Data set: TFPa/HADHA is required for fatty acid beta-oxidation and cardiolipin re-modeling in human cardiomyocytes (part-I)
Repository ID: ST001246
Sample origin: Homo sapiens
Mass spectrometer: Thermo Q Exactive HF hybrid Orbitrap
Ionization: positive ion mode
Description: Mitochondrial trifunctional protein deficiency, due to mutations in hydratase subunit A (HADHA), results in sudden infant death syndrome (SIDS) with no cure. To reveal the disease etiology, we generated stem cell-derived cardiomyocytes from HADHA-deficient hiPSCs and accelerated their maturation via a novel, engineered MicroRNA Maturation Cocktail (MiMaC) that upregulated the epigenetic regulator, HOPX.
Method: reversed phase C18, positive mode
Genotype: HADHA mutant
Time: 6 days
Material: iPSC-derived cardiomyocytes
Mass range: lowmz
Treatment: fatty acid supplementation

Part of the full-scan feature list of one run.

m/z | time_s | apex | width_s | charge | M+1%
181.1336 | 316 | 1.2e6 | 4 | - | -
196.3935 | 316 | 1.0e6 | 5 | - | -
583.5089 | 316 | 4.7e5 | 3 | - | -
202.9026 | 316 | 2.5e5 | 4 | - | -
196.3991 | 317 | 6.8e5 | 3 | - | -
523.5196 | 317 | 6.0e5 | 3 | - | -
202.6521 | 317 | 5.3e5 | 8 | - | -
772.5230 | 318 | 1.3e6 | 5 | - | -
187.8882 | 318 | 6.4e5 | 5 | - | -
149.0200 | 318 | 3.5e5 | 3 | - | -
734.2114 | 319 | 5.9e5 | 3 | - | -
711.0552 | 319 | 4.8e5 | 2 | - | -
773.5292 | 320 | 8.3e5 | 3 | - | -
187.8831 | 320 | 1.1e6 | 4 | - | -
184.1405 | 320 | 1.0e6 | 4 | - | -
216.0954 | 320 | 7.3e5 | 5 | - | -
484.2822 | 320 | 5.1e5 | 5 | - | -
187.6376 | 320 | 1.4e6 | 5 | - | -
184.1455 | 320 | 6.3e5 | 4 | - | -
279.1679 | 320 | 4.4e5 | 3 | - | -
609.5236 | 320 | 4.2e5 | 4 | - | -
197.6366 | 321 | 6.0e5 | 3 | - | -
197.6414 | 321 | 4.0e5 | 3 | - | -
232.1195 | 322 | 9.7e5 | 4 | - | -
760.7351 | 323 | 1.9e6 | 5 | - | -
760.1865 | 323 | 1.4e6 | 5 | - | -
765.5983 | 323 | 1.1e6 | 2 | - | -
828.5753 | 324 | 4.0e5 | 5 | - | -
762.6719 | 325 | 1.9e6 | 5 | - | -
124.9998 | 325 | 1.3e6 | 5 | - | -
771.5749 | 325 | 1.2e6 | 6 | 2 | 104
793.5588 | 327 | 1.9e6 | 4 | - | -
202.6523 | 327 | 1.1e6 | 4 | - | -
202.8973 | 328 | 8.5e5 | 4 | - | -
216.0952 | 328 | 6.6e5 | 7 | - | -
202.6464 | 328 | 1.8e6 | 4 | - | -
787.5351 | 328 | 1.5e6 | 3 | - | -
832.5828 | 328 | 1.2e6 | 4 | 1 | 55
786.2025 | 328 | 6.2e5 | 2 | - | -
202.9029 | 328 | 5.2e5 | 3 | - | -
810.0927 | 328 | 2.8e5 | 4 | - | -
780.5520 | 329 | 8.1e5 | 3 | - | -
841.5784 | 329 | 5.6e5 | 5 | - | -
825.6193 | 330 | 5.1e5 | 3 | - | -
785.0862 | 330 | 4.6e5 | 1 | - | -
858.5990 | 330 | 2.0e5 | 2 | - | -
760.3547 | 330 | 3.9e5 | 2 | - | -
701.5306 | 330 | 3.1e5 | 2 | - | -
824.6166 | 331 | 1.1e6 | 4 | - | -
796.0746 | 331 | 3.0e5 | 4 | - | -
625.6243 | 331 | 1.8e5 | 2 | - | -
728.6040 | 332 | 9.0e5 | 3 | 1 | 41
574.5191 | 332 | 5.2e5 | 4 | 1 | 36
818.6056 | 332 | 4.4e5 | 3 | - | -
560.5034 | 332 | 1.9e6 | 4 | 1 | 35
122.6040 | 332 | 1.8e5 | 2 | - | -
809.0830 | 332 | 4.4e5 | 4 | - | -
798.0932 | 333 | 9.7e5 | 2 | - | -
546.4882 | 333 | 1.8e5 | 2 | - | -
748.5259 | 333 | 1.6e5 | 2 | - | -
191.0702 | 333 | 5.6e5 | 5 | - | -
577.5194 | 333 | 4.3e5 | 4 | 1 | 29
179.6312 | 333 | 4.1e5 | 3 | - | -
830.6378 | 333 | 3.3e5 | 5 | - | -
740.5198 | 334 | 1.3e6 | 4 | 1 | 44
233.1118 | 334 | 4.3e5 | 4 | - | -
757.5580 | 334 | 1.6e5 | 3 | - | -
179.6359 | 334 | 2.6e5 | 4 | - | -
824.5537 | 334 | 2.3e5 | 4 | - | -
131.1624 | 334 | 1.9e6 | 14 | - | -
815.6251 | 334 | 1.1e6 | 6 | 1 | 21
998.2873 | 334 | 1.0e6 | 3 | 1 | 75
834.5988 | 334 | 9.5e5 | 5 | 1 | 47
746.6250 | 334 | 8.2e5 | 4 | - | -
657.5805 | 334 | 6.4e5 | 5 | 1 | 53
759.5727 | 334 | 3.6e5 | 9 | - | -
224.2008 | 334 | 2.5e5 | 2 | - | -
203.1504 | 335 | 3.9e5 | 6 | - | -
810.6510 | 335 | 1.7e5 | 5 | - | -
350.2540 | 335 | 1.6e5 | 6 | - | -
917.6113 | 335 | 2.7e5 | 3 | - | -
745.6218 | 336 | 1.6e6 | 4 | - | -
934.6363 | 336 | 6.8e5 | 4 | 1 | 60
798.5958 | 336 | 1.4e6 | 4 | 1 | 55
242.1205 | 336 | 2.6e5 | 3 | - | -
564.5348 | 337 | 1.6e6 | 3 | 1 | 44
721.5834 | 337 | 1.6e6 | 3 | - | -
192.1404 | 337 | 1.4e6 | 3 | - | -
627.5341 | 337 | 1.2e6 | 3 | 1 | 39
192.3857 | 337 | 1.1e6 | 3 | - | -
774.5630 | 337 | 9.8e5 | 4 | 1 | 46
179.6402 | 337 | 9.2e5 | 3 | - | -
803.6635 | 337 | 9.1e5 | 3 | 1 | 42
809.6520 | 337 | 7.8e5 | 6 | - | -
765.5622 | 337 | 7.4e5 | 3 | - | -
758.5683 | 337 | 6.7e5 | 13 | - | -
192.3912 | 337 | 6.6e5 | 3 | - | -
824.6161 | 337 | 5.2e5 | 4 | - | -
179.6451 | 337 | 5.2e5 | 3 | - | -
777.6474 | 337 | 5.0e5 | 2 | - | -
